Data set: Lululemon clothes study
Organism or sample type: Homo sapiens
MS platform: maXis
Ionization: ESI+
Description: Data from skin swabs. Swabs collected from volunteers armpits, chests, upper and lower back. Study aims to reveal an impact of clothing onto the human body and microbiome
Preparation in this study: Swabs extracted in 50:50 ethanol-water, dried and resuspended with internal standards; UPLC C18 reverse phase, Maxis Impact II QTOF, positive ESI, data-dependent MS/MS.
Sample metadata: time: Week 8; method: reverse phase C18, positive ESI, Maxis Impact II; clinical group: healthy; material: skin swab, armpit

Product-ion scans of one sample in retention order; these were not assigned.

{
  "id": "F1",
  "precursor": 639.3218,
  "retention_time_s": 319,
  "mz": [637.3173, 631.6517, 623.3904, 389.1563, 372.1718, 365.2336, 333.1594, 332.1568, 331.1549, 331.1147, 277.2186, 276.9576, 258.1558, 148.9886],
  "intensity": [270, 104, 102, 96, 96, 96, 142, 182, 999, 110, 93, 88, 99, 395]
}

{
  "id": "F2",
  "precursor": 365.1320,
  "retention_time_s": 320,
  "mz": [365.1324, 363.2466, 347.1128, 322.1902, 276.1610, 275.1521, 257.1407, 239.1336, 184.0780, 171.0975, 169.0458, 167.0837, 137.1381, 95.1229],
  "intensity": [999, 390, 314, 295, 428, 866, 894, 599, 304, 276, 276, 285, 333, 295]
}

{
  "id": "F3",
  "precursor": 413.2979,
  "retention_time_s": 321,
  "mz": [397.2434, 350.2429, 303.1798, 255.1535, 244.0354, 211.2038, 211.0749, 209.1697, 206.1564, 167.1403, 156.0811, 155.0701, 129.0677, 81.0705],
  "intensity": [492, 492, 524, 541, 508, 999, 573, 590, 606, 606, 606, 492, 475, 541]
}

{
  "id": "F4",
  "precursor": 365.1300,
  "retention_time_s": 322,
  "mz": [365.1331, 349.2035, 334.0904, 313.2350, 311.2882, 275.1485, 269.2700, 239.1311, 209.1939, 207.0780, 189.1241, 178.1099, 175.1482, 149.1315],
  "intensity": [999, 450, 351, 494, 340, 384, 351, 593, 362, 406, 439, 373, 417, 351]
}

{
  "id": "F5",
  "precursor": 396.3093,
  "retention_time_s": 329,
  "mz": [396.3099, 387.6925, 382.2651, 381.2745, 337.2373, 239.0796, 219.1361, 177.1611, 170.9492, 144.0995, 141.0865, 121.1041, 97.1282, 85.0282],
  "intensity": [999, 89, 92, 104, 174, 95, 101, 92, 123, 107, 89, 130, 120, 155]
}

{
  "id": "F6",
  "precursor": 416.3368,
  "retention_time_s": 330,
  "mz": [416.3372, 406.7466, 399.2371, 371.3217, 305.1042, 281.1342, 255.0551, 245.1425, 229.1411, 227.1227, 189.1107, 145.0475, 133.0653, 85.0323],
  "intensity": [999, 68, 72, 68, 82, 94, 72, 74, 140, 104, 132, 72, 86, 66]
}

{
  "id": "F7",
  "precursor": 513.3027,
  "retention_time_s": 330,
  "mz": [513.3095, 511.2749, 468.2642, 467.2585, 380.2858, 359.1281, 350.1314, 309.2752, 267.1227, 267.0855, 228.1687, 211.0901, 165.1255, 143.1030],
  "intensity": [999, 218, 191, 600, 207, 213, 169, 169, 169, 180, 197, 289, 197, 175]
}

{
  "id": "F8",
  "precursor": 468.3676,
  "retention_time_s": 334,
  "mz": [468.3690, 409.2951, 307.2685, 299.2539, 277.1442, 193.1619, 183.1797, 176.1648, 169.1212, 163.1483, 135.0775, 133.1013, 99.0766, 85.0211],
  "intensity": [999, 82, 75, 82, 65, 65, 65, 78, 61, 94, 61, 70, 78, 68]
}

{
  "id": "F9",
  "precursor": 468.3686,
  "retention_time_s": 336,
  "mz": [468.3690, 417.3181, 310.2186, 307.2655, 299.2558, 253.0875, 237.1620, 233.1535, 185.0715, 175.1503, 167.1460, 113.0953, 109.1010, 99.0801],
  "intensity": [999, 58, 66, 106, 102, 62, 60, 64, 60, 62, 57, 57, 57, 104]
}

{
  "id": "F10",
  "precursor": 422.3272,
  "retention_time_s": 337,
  "mz": [422.3248, 420.2935, 363.2583, 321.2993, 320.2927, 269.1765, 239.0933, 198.9948, 159.0740, 145.0985, 137.1353, 110.1060, 109.1008, 85.0280],
  "intensity": [999, 144, 123, 130, 505, 115, 115, 112, 137, 126, 112, 112, 126, 260]
}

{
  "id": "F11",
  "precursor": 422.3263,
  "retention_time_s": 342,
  "mz": [422.3286, 420.7169, 420.3130, 420.2825, 403.2197, 399.7123, 257.0850, 229.2075, 183.0798, 161.1297, 161.0766, 157.0730, 155.0652, 85.0302],
  "intensity": [999, 190, 239, 244, 163, 244, 163, 157, 174, 217, 168, 244, 185, 315]
}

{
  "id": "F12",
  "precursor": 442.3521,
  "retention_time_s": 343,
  "mz": [442.3546, 367.2807, 351.1834, 303.2393, 245.2226, 213.1200, 192.1298, 175.1461, 169.1005, 145.0484, 144.0996, 95.0901, 85.0487, 85.0297],
  "intensity": [999, 42, 38, 39, 39, 41, 38, 38, 44, 41, 38, 41, 41, 117]
}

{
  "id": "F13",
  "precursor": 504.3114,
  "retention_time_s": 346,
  "mz": [489.3120, 467.3315, 367.2996, 367.1965, 364.2918, 363.2925, 331.1964, 296.1869, 219.1745, 182.1165, 153.0927, 149.0978, 138.1429, 93.0696],
  "intensity": [208, 201, 227, 201, 260, 999, 214, 221, 201, 208, 208, 201, 253, 240]
}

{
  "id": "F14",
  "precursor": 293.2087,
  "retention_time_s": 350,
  "mz": [293.2048, 277.2117, 274.2072, 273.0970, 257.2090, 247.1466, 209.1550, 205.1623, 187.1300, 173.1509, 172.9491, 111.1192, 101.0629, 88.0515],
  "intensity": [999, 274, 343, 225, 225, 264, 323, 264, 235, 284, 313, 343, 284, 333]
}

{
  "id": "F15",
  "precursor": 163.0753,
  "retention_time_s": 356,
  "mz": [163.0732, 143.9967, 108.8554, 106.0337, 105.0337, 84.9568],
  "intensity": [999, 143, 143, 112, 357, 92]
}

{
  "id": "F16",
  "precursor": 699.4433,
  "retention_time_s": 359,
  "mz": [699.4493, 697.4338, 697.3871, 511.3542, 501.2971, 418.2218, 409.2012, 355.2672, 280.1831, 261.1891, 221.1340, 179.1086, 173.1569, 153.1325],
  "intensity": [999, 116, 74, 85, 57, 57, 59, 66, 78, 70, 63, 57, 55, 65]
}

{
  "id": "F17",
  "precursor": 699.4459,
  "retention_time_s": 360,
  "mz": [699.4467, 697.4011, 697.3544, 682.4276, 670.8201, 650.0524, 511.3344, 435.1352, 391.2201, 365.2984, 291.1549, 222.1207, 191.1454, 99.0809],
  "intensity": [999, 119, 72, 85, 72, 85, 143, 70, 101, 70, 81, 67, 79, 95]
}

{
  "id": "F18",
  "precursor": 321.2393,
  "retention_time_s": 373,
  "mz": [321.2411, 319.2140, 305.9610, 303.2222, 303.1880, 287.2236, 280.1297, 279.1772, 275.0399, 272.1971, 160.1179, 151.0766, 150.1382, 149.1394],
  "intensity": [999, 175, 150, 144, 225, 175, 175, 150, 175, 150, 162, 156, 237, 156]
}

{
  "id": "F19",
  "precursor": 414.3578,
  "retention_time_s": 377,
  "mz": [414.3580, 412.3394, 355.2843, 353.2318, 297.2732, 259.1652, 233.0591, 223.1344, 220.2079, 204.1005, 183.0963, 113.0297, 95.0863, 85.0286],
  "intensity": [999, 143, 138, 93, 101, 101, 79, 84, 118, 87, 84, 84, 84, 81]
}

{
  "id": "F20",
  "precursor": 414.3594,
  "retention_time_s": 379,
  "mz": [414.3583, 395.1631, 370.2599, 353.2728, 334.3062, 323.1818, 271.2286, 231.0538, 225.1169, 197.0888, 195.1811, 155.1077, 135.0869, 128.0609],
  "intensity": [999, 125, 109, 105, 113, 182, 101, 125, 146, 109, 154, 121, 206, 121]
}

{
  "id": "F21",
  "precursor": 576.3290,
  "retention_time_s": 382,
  "mz": [574.3629, 573.8428, 537.2588, 532.3586, 448.2681, 411.0711, 391.3152, 388.1941, 245.0786, 184.0699, 177.0882, 133.0969, 133.0688, 107.0861],
  "intensity": [561, 359, 370, 404, 382, 348, 999, 359, 382, 426, 382, 393, 393, 348]
}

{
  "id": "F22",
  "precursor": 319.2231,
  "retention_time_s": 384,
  "mz": [319.2244, 317.2085, 303.2559, 301.2720, 285.2415, 284.2569, 281.1797, 265.2656, 231.0168, 218.2111, 145.1027, 139.1510, 124.0362, 107.0469],
  "intensity": [999, 169, 158, 107, 158, 152, 96, 147, 107, 169, 152, 147, 152, 135]
}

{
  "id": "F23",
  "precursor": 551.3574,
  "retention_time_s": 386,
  "mz": [551.3573, 549.3353, 535.3831, 473.3535, 414.0817, 367.3289, 359.9820, 339.2455, 311.1873, 219.0951, 183.1043, 175.1013, 145.0966, 119.0856],
  "intensity": [999, 181, 105, 105, 96, 181, 108, 91, 93, 93, 119, 99, 105, 96]
}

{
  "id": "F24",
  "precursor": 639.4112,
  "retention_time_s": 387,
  "mz": [639.4103, 637.4044, 636.8938, 624.4111, 623.3914, 337.2329, 301.0897, 291.2063, 290.2012, 277.1742, 229.1567, 209.1874, 184.0728, 121.0670],
  "intensity": [999, 310, 287, 263, 364, 798, 256, 256, 263, 256, 349, 271, 380, 287]
}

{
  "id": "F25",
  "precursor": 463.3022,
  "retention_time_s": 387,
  "mz": [463.3046, 461.2921, 443.7902, 442.3188, 383.1540, 257.1781, 189.1631, 178.9726, 145.0935, 133.0922, 131.0029, 117.0516, 111.1175, 97.9899],
  "intensity": [999, 119, 102, 102, 91, 91, 102, 115, 91, 122, 98, 91, 98, 91]
}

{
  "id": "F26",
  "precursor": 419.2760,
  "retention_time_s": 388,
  "mz": [419.2779, 383.1696, 338.8990, 320.0925, 317.2166, 293.1467, 278.0123, 265.2243, 233.0926, 208.1145, 182.0791, 145.0983, 131.0029, 105.0336],
  "intensity": [999, 104, 129, 129, 129, 97, 108, 122, 111, 115, 90, 90, 108, 90]
}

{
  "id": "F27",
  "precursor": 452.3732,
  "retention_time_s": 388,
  "mz": [452.3759, 434.2972, 373.2243, 271.1631, 267.8382, 265.1497, 263.2366, 257.2611, 255.2146, 243.1719, 183.1125, 174.0148, 127.1454, 85.0286],
  "intensity": [999, 243, 297, 252, 288, 243, 468, 324, 252, 279, 252, 234, 252, 261]
}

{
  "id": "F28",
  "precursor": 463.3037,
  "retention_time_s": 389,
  "mz": [463.3016, 461.6795, 461.2913, 461.2346, 361.1885, 267.1445, 254.1436, 218.1206, 159.1133, 127.0803, 125.0968, 99.1227, 99.0831, 89.0609],
  "intensity": [999, 228, 235, 215, 194, 335, 228, 275, 275, 181, 228, 261, 201, 235]
}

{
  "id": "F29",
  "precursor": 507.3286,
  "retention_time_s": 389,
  "mz": [507.3345, 499.3681, 498.8654, 493.2412, 457.3082, 276.1674, 265.0914, 254.0547, 251.1239, 167.1099, 143.1070, 134.0929, 89.0591, 85.1113],
  "intensity": [999, 266, 358, 258, 341, 275, 258, 258, 250, 275, 258, 300, 258, 291]
}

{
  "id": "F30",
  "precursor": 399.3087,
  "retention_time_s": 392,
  "mz": [399.3050, 397.2867, 361.2289, 281.2564, 265.0353, 221.0324, 203.0712, 199.1260, 177.1116, 169.0716, 155.1097, 147.1154, 127.0754, 107.0840],
  "intensity": [999, 454, 201, 208, 201, 188, 305, 234, 221, 214, 201, 201, 175, 221]
}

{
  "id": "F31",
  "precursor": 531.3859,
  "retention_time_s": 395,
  "mz": [531.3876, 529.3541, 479.3720, 478.2782, 427.2783, 357.1986, 345.2374, 275.1982, 232.1204, 215.0547, 169.1056, 145.1029, 95.0492, 89.0675],
  "intensity": [999, 90, 90, 79, 96, 82, 85, 123, 126, 76, 82, 90, 74, 82]
}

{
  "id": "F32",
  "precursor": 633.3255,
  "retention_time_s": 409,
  "mz": [633.3229, 585.8690, 513.3738, 501.3785, 475.3372, 417.2470, 357.1900, 351.2456, 239.0817, 188.0901, 177.1146, 173.1377, 156.9803, 137.0586],
  "intensity": [999, 70, 141, 87, 76, 65, 65, 100, 91, 70, 70, 67, 74, 87]
}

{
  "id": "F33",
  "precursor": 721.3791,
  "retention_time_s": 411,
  "mz": [721.3760, 719.4583, 641.4646, 621.4496, 619.4236, 602.4309, 601.4285, 539.1797, 463.2928, 371.2408, 333.2868, 283.1158, 267.1861, 265.1068],
  "intensity": [999, 49, 52, 97, 49, 94, 284, 48, 52, 51, 49, 72, 52, 58]
}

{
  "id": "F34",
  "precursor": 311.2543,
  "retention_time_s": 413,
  "mz": [311.2540, 309.2396, 307.8858, 292.2360, 277.2549, 269.8847, 263.2325, 253.1404, 225.1730, 221.8918, 193.1603, 145.0978],
  "intensity": [999, 166, 86, 185, 160, 37, 136, 117, 197, 136, 130, 240]
}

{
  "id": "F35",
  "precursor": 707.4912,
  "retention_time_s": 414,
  "mz": [707.4897, 705.4300, 704.5520, 703.5390, 686.5129, 590.4678, 443.2480, 419.1985, 218.0494, 187.1193, 177.1133, 143.1066, 123.1175, 89.0618],
  "intensity": [999, 37, 40, 22, 21, 19, 19, 21, 19, 27, 21, 18, 19, 22]
}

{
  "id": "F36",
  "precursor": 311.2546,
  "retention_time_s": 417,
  "mz": [311.2537, 309.1735, 293.2783, 291.1616, 278.3055, 276.2727, 275.1319, 217.0919, 201.8558, 178.1287, 167.1404, 141.1291, 85.1037, 76.0773],
  "intensity": [999, 233, 160, 117, 211, 211, 190, 131, 168, 226, 117, 241, 219, 204]
}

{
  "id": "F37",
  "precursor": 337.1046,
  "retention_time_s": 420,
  "mz": [337.1053, 321.2803, 318.1716, 315.7182, 301.1625, 296.3333, 296.2133, 293.1639, 275.1689],
  "intensity": [999, 228, 252, 252, 205, 79, 142, 118, 157]
}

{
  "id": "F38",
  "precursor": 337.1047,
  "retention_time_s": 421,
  "mz": [337.1017, 335.2424, 335.1841, 321.2048, 319.2554, 308.8692, 238.8588, 227.0091, 193.0528],
  "intensity": [999, 257, 174, 137, 192, 321, 55, 257, 275]
}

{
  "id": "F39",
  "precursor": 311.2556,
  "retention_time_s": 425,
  "mz": [311.2531, 309.1700, 295.2607, 293.2724, 291.8894, 277.1673, 271.0283, 265.1396, 255.2206, 214.2319, 191.1069, 162.8991, 154.8497, 107.0904],
  "intensity": [999, 120, 120, 106, 120, 87, 106, 106, 101, 87, 134, 124, 143, 175]
}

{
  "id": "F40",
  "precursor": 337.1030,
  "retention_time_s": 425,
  "mz": [337.1032, 335.2655, 335.2241, 335.1986, 317.8975, 299.0747, 291.2025, 163.1152, 149.1294, 109.1029, 101.0671],
  "intensity": [999, 187, 187, 137, 122, 194, 216, 137, 201, 151, 180]
}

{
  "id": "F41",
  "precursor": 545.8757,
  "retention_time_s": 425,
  "mz": [542.4558, 537.8829, 503.3403, 385.2401, 333.1890, 303.2044, 254.1241, 253.0586, 211.1128, 181.0190, 161.1297, 133.0868, 125.1345, 89.0562],
  "intensity": [666, 833, 687, 645, 729, 812, 666, 666, 666, 645, 666, 791, 729, 999]
}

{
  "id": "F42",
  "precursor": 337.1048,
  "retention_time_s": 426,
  "mz": [337.1036, 335.2325, 329.3797, 328.9425, 323.2283, 322.2122, 305.2993, 294.0166, 291.2572, 271.1039, 245.0449, 226.2208, 181.0915, 127.1116],
  "intensity": [999, 87, 56, 56, 143, 56, 168, 97, 133, 112, 117, 122, 143, 127]
}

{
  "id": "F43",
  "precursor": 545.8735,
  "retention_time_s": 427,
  "mz": [439.2580, 404.2126, 355.2368, 349.1748, 337.1015, 265.1398, 257.2386, 233.0818, 223.1313, 177.1178, 165.0975, 133.0875, 123.1060, 85.1002],
  "intensity": [612, 632, 632, 571, 632, 571, 632, 571, 856, 612, 754, 856, 612, 999]
}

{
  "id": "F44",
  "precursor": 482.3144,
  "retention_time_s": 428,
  "mz": [482.3173, 480.4459, 480.3304, 479.3524, 479.3203, 476.2211, 471.8242, 471.2278, 298.1667, 285.2808, 179.1379, 133.0847, 97.0950, 89.0615],
  "intensity": [999, 80, 90, 84, 94, 80, 159, 92, 88, 92, 72, 168, 78, 210]
}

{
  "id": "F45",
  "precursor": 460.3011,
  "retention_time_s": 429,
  "mz": [460.3022, 458.7966, 458.3474, 457.8240, 457.7862, 457.3528, 450.3267, 428.3424, 351.6998, 254.1455, 177.1131, 161.1344, 155.0981, 133.0855],
  "intensity": [999, 95, 102, 141, 114, 91, 88, 88, 162, 98, 203, 100, 107, 289]
}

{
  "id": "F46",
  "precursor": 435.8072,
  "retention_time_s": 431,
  "mz": [413.2725, 393.1990, 365.1474, 330.6938, 329.1774, 327.2047, 238.7980, 232.1272, 213.1351, 188.0994, 177.1171, 125.0993, 107.0701, 85.1059],
  "intensity": [596, 946, 999, 561, 596, 526, 508, 613, 508, 561, 788, 526, 561, 666]
}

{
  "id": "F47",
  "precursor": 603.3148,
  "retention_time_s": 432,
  "mz": [603.3167, 601.2782, 549.3992, 523.3641, 499.3532, 485.3713, 484.3659, 483.3647, 455.3360, 435.3189, 329.1776, 239.0884, 217.1042, 175.0751],
  "intensity": [999, 26, 26, 41, 27, 28, 26, 69, 30, 31, 32, 27, 30, 28]
}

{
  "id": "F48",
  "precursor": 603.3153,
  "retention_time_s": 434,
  "mz": [603.3159, 601.2770, 572.2190, 523.4333, 523.3522, 499.4126, 485.3736, 484.3767, 483.3656, 395.3218, 265.1043, 259.2133, 235.0273, 109.0531],
  "intensity": [999, 44, 48, 59, 82, 44, 45, 54, 94, 69, 51, 56, 48, 53]
}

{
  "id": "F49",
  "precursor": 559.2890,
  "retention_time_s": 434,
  "mz": [559.2911, 557.3704, 504.2440, 480.4372, 479.3876, 345.2305, 295.1619, 282.2870, 282.2402, 280.2297, 214.1681, 123.1179, 109.0656, 103.0772],
  "intensity": [999, 113, 101, 104, 141, 107, 107, 107, 104, 101, 116, 98, 132, 116]
}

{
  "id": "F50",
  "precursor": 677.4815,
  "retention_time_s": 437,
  "mz": [677.4811, 675.2363, 365.1482, 343.3042, 299.3291, 299.2223, 299.0637, 297.0560, 231.1743, 227.0986, 180.0928, 177.1128, 165.0843, 99.0788],
  "intensity": [999, 31, 27, 21, 20, 22, 36, 20, 26, 23, 21, 34, 24, 20]
}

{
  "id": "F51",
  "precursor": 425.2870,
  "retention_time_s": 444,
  "mz": [425.2844, 423.7770, 423.3479, 359.2858, 330.7607, 304.7870, 302.8397, 239.0952, 221.0560, 221.0293, 215.1768, 162.9851, 160.9903, 151.0662],
  "intensity": [999, 136, 173, 88, 92, 108, 84, 104, 92, 144, 120, 124, 76, 92]
}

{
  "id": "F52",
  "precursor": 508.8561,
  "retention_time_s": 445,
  "mz": [507.3288, 498.8600, 460.3062, 427.3358, 395.2263, 375.1961, 333.1926, 276.1537, 177.1102, 166.0815, 133.1012, 131.1053, 117.0945, 89.0619],
  "intensity": [760, 782, 739, 999, 717, 934, 760, 934, 847, 803, 782, 760, 760, 760]
}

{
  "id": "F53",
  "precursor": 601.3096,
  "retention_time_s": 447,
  "mz": [601.3130, 591.3636, 542.2374, 528.2499, 425.2960, 397.3150, 333.1160, 320.2344, 315.1026, 298.1866, 259.0309, 241.0240, 133.0850, 112.0829],
  "intensity": [999, 180, 168, 174, 163, 196, 174, 180, 241, 180, 213, 157, 168, 174]
}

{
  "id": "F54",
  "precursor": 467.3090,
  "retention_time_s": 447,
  "mz": [467.3097, 465.3359, 449.3860, 351.7015, 351.1928, 333.1830, 328.2128, 193.1910, 179.1055, 165.1587, 133.0898, 131.0664, 89.0639, 89.0608],
  "intensity": [999, 197, 207, 172, 197, 161, 172, 161, 182, 156, 363, 212, 197, 172]
}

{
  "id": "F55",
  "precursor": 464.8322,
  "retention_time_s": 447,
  "mz": [464.8285, 456.3171, 333.1815, 281.2601, 254.1461, 235.0909, 211.2530, 177.1148, 153.1542, 153.1074, 133.0878, 125.0965, 89.1182, 89.0614],
  "intensity": [324, 389, 500, 324, 333, 379, 333, 537, 351, 333, 842, 324, 314, 999]
}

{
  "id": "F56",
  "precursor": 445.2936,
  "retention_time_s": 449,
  "mz": [445.2950, 434.8145, 429.3643, 329.6844, 329.1935, 283.1767, 179.1692, 177.1113, 133.0887, 109.0673, 102.0704, 89.0603, 85.1017, 83.0766],
  "intensity": [999, 157, 133, 145, 326, 262, 141, 254, 222, 129, 173, 302, 153, 137]
}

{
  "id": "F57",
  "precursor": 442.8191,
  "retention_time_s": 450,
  "mz": [441.2263, 434.3139, 370.3199, 354.0842, 316.0105, 296.1503, 285.0967, 243.1244, 222.1499, 177.1075, 142.9849, 133.0889, 127.1404, 113.1393],
  "intensity": [795, 999, 652, 612, 652, 652, 754, 673, 652, 714, 612, 897, 673, 856]
}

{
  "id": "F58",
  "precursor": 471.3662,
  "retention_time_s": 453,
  "mz": [471.3679, 462.3474, 437.3073, 431.3599, 404.2570, 351.3032, 341.2348, 283.9256, 283.3052, 269.2776, 255.2051, 231.1781, 199.1520, 170.0264],
  "intensity": [999, 73, 73, 64, 90, 87, 70, 82, 87, 79, 73, 70, 76, 73]
}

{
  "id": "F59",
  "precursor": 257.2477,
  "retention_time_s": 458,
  "mz": [257.2443, 252.9186, 247.7386, 237.2143, 223.1394, 215.8931, 165.9835, 165.0893, 139.1109, 103.0788, 101.0729, 97.1005, 89.0579, 75.0454],
  "intensity": [999, 161, 161, 155, 174, 192, 168, 161, 192, 192, 155, 354, 161, 168]
}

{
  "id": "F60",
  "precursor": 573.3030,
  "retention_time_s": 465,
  "mz": [573.3025, 571.4191, 571.3365, 512.4280, 493.3675, 471.7844, 405.9033, 265.0972, 247.9271, 246.1180, 179.1028, 147.1079, 134.0540, 123.0491],
  "intensity": [999, 93, 100, 93, 161, 97, 93, 125, 115, 90, 90, 115, 93, 93]
}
